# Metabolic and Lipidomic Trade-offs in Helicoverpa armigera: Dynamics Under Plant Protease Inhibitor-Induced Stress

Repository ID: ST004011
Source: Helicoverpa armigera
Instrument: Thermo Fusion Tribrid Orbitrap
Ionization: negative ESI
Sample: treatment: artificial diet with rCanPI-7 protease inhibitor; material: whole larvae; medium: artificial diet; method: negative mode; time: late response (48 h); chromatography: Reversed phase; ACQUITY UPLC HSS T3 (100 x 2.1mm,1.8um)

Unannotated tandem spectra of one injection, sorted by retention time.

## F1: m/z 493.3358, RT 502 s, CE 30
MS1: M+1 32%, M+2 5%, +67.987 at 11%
# Product m/z, I(rel)
493.336, 100
96.960, 12

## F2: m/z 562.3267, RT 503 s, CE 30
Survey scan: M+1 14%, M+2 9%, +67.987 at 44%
# Product m/z, I(rel)
494.339, 100
493.335, 4
482.313, 6
431.415, 3
312.298, 11
311.295, 5
263.090, 3
249.053, 3
220.927, 3
186.034, 2
159.150, 3
159.054, 3
127.076, 3
113.944, 3

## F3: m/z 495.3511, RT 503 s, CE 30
# Product m/z, I(rel)
495.348, 100
399.698, 1
371.798, 1
315.184, 1
274.938, 1
113.018, 1
98.956, 5
96.960, 5
94.011, 1
90.086, 1

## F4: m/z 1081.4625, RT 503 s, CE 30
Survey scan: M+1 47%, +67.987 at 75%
# Product m/z, I(rel)
987.443, 22
945.488, 100
867.056, 20
665.253, 30
591.214, 65
544.640, 22
541.125, 19
425.308, 18
406.399, 25
406.282, 19
279.234, 18
152.996, 48
75.886, 16

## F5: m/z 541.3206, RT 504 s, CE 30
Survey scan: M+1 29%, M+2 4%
# Product m/z, I(rel)
541.320, 100
455.377, 3
421.376, 3
374.106, 3
347.711, 3
341.123, 3
337.014, 3
325.311, 39
116.099, 2
111.899, 3
102.019, 2
76.984, 2

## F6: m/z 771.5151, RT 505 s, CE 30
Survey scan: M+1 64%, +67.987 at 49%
# Product m/z, I(rel)
703.527, 100
617.911, 11
451.014, 10
430.070, 10
408.202, 10
394.431, 13
392.237, 10
195.075, 10
127.051, 11

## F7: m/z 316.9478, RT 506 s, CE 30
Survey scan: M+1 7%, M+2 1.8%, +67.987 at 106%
# Product m/z, I(rel)
173.489, 7
112.985, 100

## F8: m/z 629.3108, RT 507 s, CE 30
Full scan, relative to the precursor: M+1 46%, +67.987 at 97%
# Product m/z, I(rel)
561.321, 4
493.336, 100
493.294, 4
409.505, 4
311.224, 3
295.290, 2
158.858, 3

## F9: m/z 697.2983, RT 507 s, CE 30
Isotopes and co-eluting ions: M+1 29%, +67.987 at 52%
# Product m/z, I(rel)
561.322, 6
493.374, 2
493.336, 100
472.499, 3
407.808, 4
358.830, 3
122.999, 3
110.073, 3

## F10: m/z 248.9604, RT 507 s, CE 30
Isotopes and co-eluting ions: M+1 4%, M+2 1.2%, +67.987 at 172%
# Product m/z, I(rel)
240.595, 2
193.307, 2
173.500, 3
173.486, 8
173.479, 3
156.889, 2
146.717, 2
140.605, 2
124.725, 2
112.985, 100
80.149, 2

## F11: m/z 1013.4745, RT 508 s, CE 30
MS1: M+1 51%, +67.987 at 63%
# Product m/z, I(rel)
945.488, 100
814.933, 18
615.318, 17
591.209, 66
494.011, 17
482.963, 16
451.455, 13
247.808, 14
211.986, 17
152.996, 96

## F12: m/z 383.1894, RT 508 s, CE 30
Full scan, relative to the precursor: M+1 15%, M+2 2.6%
# Product m/z, I(rel)
383.189, 84
365.179, 5
339.199, 31
321.189, 13
253.254, 3
116.928, 100
100.933, 23
99.929, 2
99.926, 9
86.954, 2
84.939, 19

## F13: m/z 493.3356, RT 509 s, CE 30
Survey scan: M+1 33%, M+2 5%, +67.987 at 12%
# Product m/z, I(rel)
493.336, 100
96.960, 11

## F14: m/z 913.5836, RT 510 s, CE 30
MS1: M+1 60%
# Product m/z, I(rel)
913.583, 100
789.455, 1
758.220, 1
714.734, 1
709.696, 1
695.416, 1
655.424, 2
635.395, 2
605.385, 12
526.465, 1
409.100, 1
351.245, 1
348.886, 1
329.947, 1
277.181, 3
275.165, 1
257.155, 15
123.950, 1

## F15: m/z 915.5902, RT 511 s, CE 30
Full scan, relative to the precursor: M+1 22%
# Product m/z, I(rel)
915.591, 100
838.290, 4
718.912, 4
607.395, 11
536.285, 4
258.158, 8
257.156, 6
218.820, 4
164.792, 4
123.889, 4
121.029, 3
110.864, 5
77.875, 3

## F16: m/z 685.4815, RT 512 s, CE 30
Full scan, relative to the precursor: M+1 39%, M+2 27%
# Product m/z, I(rel)
399.261, 82
381.301, 85
339.099, 100
296.069, 75
295.702, 80
265.831, 82
174.986, 84
155.135, 72

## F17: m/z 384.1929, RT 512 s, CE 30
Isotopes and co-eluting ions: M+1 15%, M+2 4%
# Product m/z, I(rel)
384.192, 100
340.202, 30
322.192, 9
148.857, 9
148.851, 9
148.845, 11
148.840, 11
148.834, 35
148.827, 12
148.822, 15
148.816, 12
148.810, 9
117.928, 34
116.928, 56
100.933, 8
99.925, 20
85.939, 11
84.938, 13

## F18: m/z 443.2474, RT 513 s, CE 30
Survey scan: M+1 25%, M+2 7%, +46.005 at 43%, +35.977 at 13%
# Product m/z, I(rel)
427.216, 46
359.154, 100
102.957, 6

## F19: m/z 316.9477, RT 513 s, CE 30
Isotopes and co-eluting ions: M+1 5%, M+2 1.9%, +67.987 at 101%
# Product m/z, I(rel)
112.985, 100

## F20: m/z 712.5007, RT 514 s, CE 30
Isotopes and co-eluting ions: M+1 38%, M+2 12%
# Product m/z, I(rel)
445.001, 100
356.824, 91
305.679, 85
293.195, 90
256.101, 90

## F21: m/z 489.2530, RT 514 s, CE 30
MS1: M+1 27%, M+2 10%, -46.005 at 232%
# Product m/z, I(rel)
443.247, 8
427.216, 55
359.153, 100

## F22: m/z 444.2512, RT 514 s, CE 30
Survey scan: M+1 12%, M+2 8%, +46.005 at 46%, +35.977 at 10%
# Product m/z, I(rel)
428.218, 52
360.155, 100
359.154, 22

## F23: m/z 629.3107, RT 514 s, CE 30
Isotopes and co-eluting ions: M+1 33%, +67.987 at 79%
# Product m/z, I(rel)
586.941, 3
561.322, 8
546.496, 3
539.825, 3
493.336, 100
493.294, 4
439.809, 3
409.474, 3
402.029, 3
311.222, 9
281.246, 3
264.090, 3
238.271, 3
235.751, 3
230.224, 3
96.960, 4
92.065, 3

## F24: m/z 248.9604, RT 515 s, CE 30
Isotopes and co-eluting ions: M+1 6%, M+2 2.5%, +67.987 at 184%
# Product m/z, I(rel)
220.041, 2
204.982, 3
200.496, 2
173.486, 21
112.985, 100
97.403, 2
93.768, 2
85.526, 2

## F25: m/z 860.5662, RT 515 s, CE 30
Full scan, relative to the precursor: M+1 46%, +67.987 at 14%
# Product m/z, I(rel)
712.461, 2
407.787, 2
295.228, 6
293.212, 34
281.249, 100
279.233, 5
219.882, 2
168.043, 4

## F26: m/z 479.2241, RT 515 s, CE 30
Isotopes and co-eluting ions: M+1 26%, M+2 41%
# Product m/z, I(rel)
427.218, 64
359.155, 100
281.244, 35
165.211, 35
116.897, 29
116.868, 36
104.016, 42
96.960, 58
79.998, 39

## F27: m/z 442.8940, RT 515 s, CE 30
# Product m/z, I(rel)
427.216, 44
359.153, 100
170.944, 2
112.985, 6
102.957, 23

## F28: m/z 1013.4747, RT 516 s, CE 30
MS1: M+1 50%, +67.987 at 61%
# Product m/z, I(rel)
945.487, 100
776.928, 21
591.211, 94
279.233, 28
214.967, 17
186.943, 17
152.996, 75
132.912, 16
75.976, 18

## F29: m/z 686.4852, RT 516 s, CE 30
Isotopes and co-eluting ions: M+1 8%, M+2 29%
# Product m/z, I(rel)
503.415, 84
406.386, 74
324.985, 79
279.232, 100
256.932, 91
122.881, 77

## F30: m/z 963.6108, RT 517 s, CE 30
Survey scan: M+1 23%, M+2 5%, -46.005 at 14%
# Product m/z, I(rel)
917.606, 100
699.439, 54
698.436, 30
657.429, 8
609.407, 66
608.404, 56
607.400, 23
481.270, 11
480.268, 21
479.265, 12
391.239, 11
390.237, 23
389.234, 25
279.187, 11
278.184, 48
277.181, 55
206.163, 12
205.160, 22

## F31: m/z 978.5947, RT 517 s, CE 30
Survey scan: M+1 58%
# Product m/z, I(rel)
874.868, 25
856.904, 30
706.547, 100
427.235, 23
424.289, 33
423.284, 35
343.311, 26
193.944, 26
112.985, 60

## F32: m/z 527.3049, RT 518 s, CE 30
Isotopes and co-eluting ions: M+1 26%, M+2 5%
# Product m/z, I(rel)
527.305, 100
421.859, 2
397.311, 2
366.653, 2
350.308, 2
344.895, 3
311.295, 42
276.908, 3
254.917, 3
218.968, 2
215.001, 2
196.806, 2
106.894, 2
102.957, 2
78.958, 2

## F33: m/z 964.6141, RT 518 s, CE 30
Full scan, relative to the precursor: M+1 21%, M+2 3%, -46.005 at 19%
# Product m/z, I(rel)
918.608, 100
700.444, 25
699.440, 26
610.413, 28
609.408, 40
608.407, 23
481.272, 17
480.269, 12
391.240, 22
390.237, 17
278.185, 36
277.182, 28
205.160, 16
148.849, 14
148.840, 26
148.831, 43
148.821, 23
148.813, 14

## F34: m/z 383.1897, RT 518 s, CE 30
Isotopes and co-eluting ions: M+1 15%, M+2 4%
# Product m/z, I(rel)
383.189, 100
365.179, 7
344.943, 5
339.199, 27
337.750, 5
321.190, 11
306.315, 5
253.816, 5
214.092, 4
181.133, 4
132.980, 6
116.928, 93
112.088, 5
100.933, 30
99.925, 8
89.891, 4
84.938, 21
80.061, 4

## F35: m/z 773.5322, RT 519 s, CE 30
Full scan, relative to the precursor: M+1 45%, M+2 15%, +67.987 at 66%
# Product m/z, I(rel)
705.543, 100
687.530, 7
627.859, 3
555.358, 3
513.996, 3
423.286, 34
405.275, 6
294.215, 9
293.212, 14
282.252, 11
281.248, 22
145.062, 7
140.012, 3
127.051, 16
114.148, 3
76.084, 3

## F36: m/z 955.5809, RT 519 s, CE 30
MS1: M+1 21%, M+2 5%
# Product m/z, I(rel)
924.280, 65
917.610, 98
892.232, 66
843.774, 57
792.555, 68
609.407, 100
591.112, 62
549.524, 56
505.224, 62
458.236, 52
406.949, 71
304.715, 78
170.176, 48
83.005, 45

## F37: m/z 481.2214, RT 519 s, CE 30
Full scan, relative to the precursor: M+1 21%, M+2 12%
# Product m/z, I(rel)
462.343, 48
451.413, 55
409.312, 100
407.158, 54
359.154, 73
237.773, 49
202.826, 53
119.063, 54
83.879, 47

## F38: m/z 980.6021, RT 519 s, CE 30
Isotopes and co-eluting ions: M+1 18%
# Product m/z, I(rel)
646.146, 33
626.524, 37
468.770, 32
405.766, 42
403.789, 39
387.799, 38
357.664, 33
266.026, 29
113.909, 36
112.985, 100

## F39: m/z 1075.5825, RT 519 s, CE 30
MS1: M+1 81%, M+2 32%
# Product m/z, I(rel)
1003.803, 7
894.598, 6
780.447, 8
361.158, 6
158.975, 45
141.165, 5
100.933, 100
79.053, 5
78.998, 8

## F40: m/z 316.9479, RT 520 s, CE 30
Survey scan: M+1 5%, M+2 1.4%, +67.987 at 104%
# Product m/z, I(rel)
112.985, 100

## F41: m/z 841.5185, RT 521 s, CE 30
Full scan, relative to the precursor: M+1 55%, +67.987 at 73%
# Product m/z, I(rel)
705.542, 100
687.530, 6
423.285, 27
409.730, 6
365.789, 6
281.249, 8
127.051, 8
112.985, 5

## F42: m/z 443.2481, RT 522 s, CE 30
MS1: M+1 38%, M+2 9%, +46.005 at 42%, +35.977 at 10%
# Product m/z, I(rel)
427.216, 48
359.154, 100
102.957, 2

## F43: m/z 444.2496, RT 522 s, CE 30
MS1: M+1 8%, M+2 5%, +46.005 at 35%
# Product m/z, I(rel)
428.218, 56
427.216, 2
360.155, 100
359.154, 23

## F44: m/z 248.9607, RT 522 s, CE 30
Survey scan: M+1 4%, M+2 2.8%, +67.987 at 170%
# Product m/z, I(rel)
228.170, 3
115.934, 2
112.985, 100

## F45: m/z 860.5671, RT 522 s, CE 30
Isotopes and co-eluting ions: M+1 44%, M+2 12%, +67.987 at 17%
# Product m/z, I(rel)
814.149, 3
782.547, 2
356.720, 2
307.228, 3
295.228, 3
293.212, 53
283.264, 2
281.249, 100
279.233, 2
265.724, 2
224.070, 4
208.189, 2
168.043, 5
79.030, 2

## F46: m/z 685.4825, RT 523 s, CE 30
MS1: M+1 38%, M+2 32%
# Product m/z, I(rel)
592.212, 72
337.696, 63
324.364, 64
307.290, 100
281.215, 69
263.785, 65
252.077, 67
178.045, 64
169.040, 67
79.054, 60

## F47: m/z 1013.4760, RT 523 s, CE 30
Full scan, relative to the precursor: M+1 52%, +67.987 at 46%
# Product m/z, I(rel)
974.312, 20
945.485, 68
591.210, 55
503.608, 17
476.222, 18
279.233, 28
263.224, 18
250.231, 20
152.996, 58
148.856, 28
148.850, 30
148.844, 31
148.839, 40
148.832, 100
148.826, 26
148.820, 32
148.815, 28
148.809, 19

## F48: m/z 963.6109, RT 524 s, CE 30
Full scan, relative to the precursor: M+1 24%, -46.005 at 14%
# Product m/z, I(rel)
917.607, 100
711.441, 10
699.440, 40
698.438, 31
609.407, 47
608.404, 52
607.399, 20
481.270, 14
480.268, 14
479.266, 16
391.239, 12
390.235, 23
389.234, 26
279.187, 11
278.184, 34
277.181, 61
206.163, 13
205.160, 26

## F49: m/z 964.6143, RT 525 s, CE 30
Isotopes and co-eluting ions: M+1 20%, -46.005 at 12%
# Product m/z, I(rel)
918.608, 100
756.072, 25
700.443, 31
699.437, 28
687.318, 23
609.408, 52
278.184, 32
277.181, 37
205.160, 40
187.009, 26
112.985, 27
109.956, 20

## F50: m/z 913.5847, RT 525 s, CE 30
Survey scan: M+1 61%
# Product m/z, I(rel)
913.585, 100
835.926, 8
617.257, 6
605.385, 14
509.022, 6
386.388, 7
311.062, 7
257.154, 17
242.762, 7
163.074, 7
148.880, 6
148.856, 8
148.848, 16
148.840, 16
148.830, 27
148.821, 13
148.813, 12
112.985, 15

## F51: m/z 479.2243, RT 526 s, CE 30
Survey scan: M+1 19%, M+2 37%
# Product m/z, I(rel)
359.155, 99
216.806, 69
139.007, 100
96.960, 85

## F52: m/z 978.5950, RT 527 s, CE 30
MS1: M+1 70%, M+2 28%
# Product m/z, I(rel)
957.131, 33
747.902, 35
713.059, 28
706.548, 41
698.298, 31
606.032, 28
510.064, 26
451.409, 28
406.865, 29
353.822, 31
304.006, 44
214.228, 26
155.981, 24
148.978, 29
128.023, 26
112.986, 100
86.926, 27

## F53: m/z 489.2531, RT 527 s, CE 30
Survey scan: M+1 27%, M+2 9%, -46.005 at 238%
# Product m/z, I(rel)
443.247, 7
427.216, 56
359.154, 100

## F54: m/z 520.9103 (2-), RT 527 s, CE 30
# Product m/z, I(rel)
316.947, 7
248.960, 56
180.973, 35
173.489, 5
112.985, 100

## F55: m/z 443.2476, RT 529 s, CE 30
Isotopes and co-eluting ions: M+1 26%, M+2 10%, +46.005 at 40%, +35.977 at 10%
# Product m/z, I(rel)
427.216, 46
359.154, 100
102.957, 5

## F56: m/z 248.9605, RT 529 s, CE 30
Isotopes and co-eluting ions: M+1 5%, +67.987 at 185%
# Product m/z, I(rel)
178.166, 2
112.985, 100
85.948, 3

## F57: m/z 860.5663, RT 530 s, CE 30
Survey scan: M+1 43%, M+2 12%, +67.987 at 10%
# Product m/z, I(rel)
580.131, 6
559.530, 6
510.354, 6
485.695, 6
384.380, 7
323.003, 6
293.212, 58
281.249, 100
248.960, 7

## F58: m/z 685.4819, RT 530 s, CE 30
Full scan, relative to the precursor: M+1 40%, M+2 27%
# Product m/z, I(rel)
479.669, 64
450.787, 55
405.269, 77
404.263, 61
346.828, 60
323.859, 53
285.312, 62
280.237, 100
255.912, 52
229.010, 61
184.943, 50
138.923, 57
135.106, 55
91.085, 46
85.996, 58

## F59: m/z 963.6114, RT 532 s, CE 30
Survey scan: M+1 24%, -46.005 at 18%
# Product m/z, I(rel)
930.613, 17
917.607, 100
769.189, 15
699.439, 20
698.435, 27
653.704, 15
609.409, 60
608.404, 50
607.404, 17
553.540, 17
437.252, 15
390.238, 32
362.232, 14
278.184, 35
277.181, 55
252.794, 16
205.159, 19
177.942, 16

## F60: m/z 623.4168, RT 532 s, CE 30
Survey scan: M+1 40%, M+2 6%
# Product m/z, I(rel)
615.284, 7
555.337, 100
339.327, 19
248.093, 7
218.783, 6
197.890, 6
196.891, 7
148.876, 5
148.868, 6
148.859, 7
148.851, 13
148.843, 12
148.834, 35
148.825, 15
148.818, 15
148.809, 6
146.953, 5
83.971, 6
